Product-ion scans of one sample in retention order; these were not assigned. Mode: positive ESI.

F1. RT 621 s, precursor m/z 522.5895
479.325/999
480.327/541
497.848/364
87.054/343
155.177/333
93.068/312
190.020/291
365.141/291
519.829/291
95.087/250
336.141/250
496.994/239
390.956/218
391.026/218
397.255/218
365.177/208
454.951/208
507.257/208
377.059/198
503.451/187
459.983/166
520.544/166

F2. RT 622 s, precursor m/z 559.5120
559.518/999
125.072/92
204.127/76
557.338/75
557.424/73
515.322/66
98.983/59
124.087/57
233.027/57
511.524/56
232.090/54
252.974/54
399.163/49
423.276/49
490.289/49
556.267/49
126.065/47
243.974/47
500.517/43
556.827/40
321.249/38
357.185/38

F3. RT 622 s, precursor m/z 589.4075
587.552/999
587.417/420
226.946/152
351.762/127
214.152/124
253.919/114
155.104/103
586.322/103
254.045/100
230.997/96
348.279/96
586.884/93
204.079/90
567.192/90
587.496/86
176.037/83
179.143/83
279.256/83
418.979/83
586.572/83
165.084/79
437.199/79

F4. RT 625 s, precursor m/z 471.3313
471.329/999
233.017/105
335.013/84
427.264/80
469.411/80
240.228/77
304.986/77
170.034/74
468.417/74
361.168/68
400.234/68
341.207/65
372.932/65
468.547/53
469.232/49

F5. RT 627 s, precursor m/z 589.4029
589.406/999
587.543/362
311.236/119
173.153/91
310.310/89
515.359/87
585.960/82
284.292/76
298.988/72
587.756/67
272.698/65
156.057/63
541.550/61
226.953/56
586.078/56
458.555/48
574.915/48
587.459/48
586.383/46
115.112/43
353.002/43
541.402/43

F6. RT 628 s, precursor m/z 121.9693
121.966/999
98.949/30
103.957/20

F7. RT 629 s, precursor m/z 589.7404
587.553/999
587.406/395
115.114/174
214.159/163
227.204/147
587.201/128
173.143/120
117.078/116
141.055/105
385.264/105
447.004/105
281.881/101
586.493/93
587.462/93
428.316/85
522.954/85
413.285/81
520.311/81
389.958/77
565.880/77
281.188/74
315.189/74

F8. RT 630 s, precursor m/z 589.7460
587.551/999
589.739/815
587.419/313
101.099/157
153.138/157
301.212/152
101.073/129
454.957/124
190.020/110
272.710/106
337.356/106
543.347/106
81.031/101
586.983/101
587.252/101
283.121/97
347.806/97
524.304/97
568.924/92
216.921/88
421.008/78
132.982/74

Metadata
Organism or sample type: Homo sapiens
Instrument: maXis
Study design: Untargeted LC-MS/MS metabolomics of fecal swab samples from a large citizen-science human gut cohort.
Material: feces
Clinical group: unhealthy (not otherwise specified)
Extract: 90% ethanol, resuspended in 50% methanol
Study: AmericanGut3K dataset
Tags: Fecal
MassIVE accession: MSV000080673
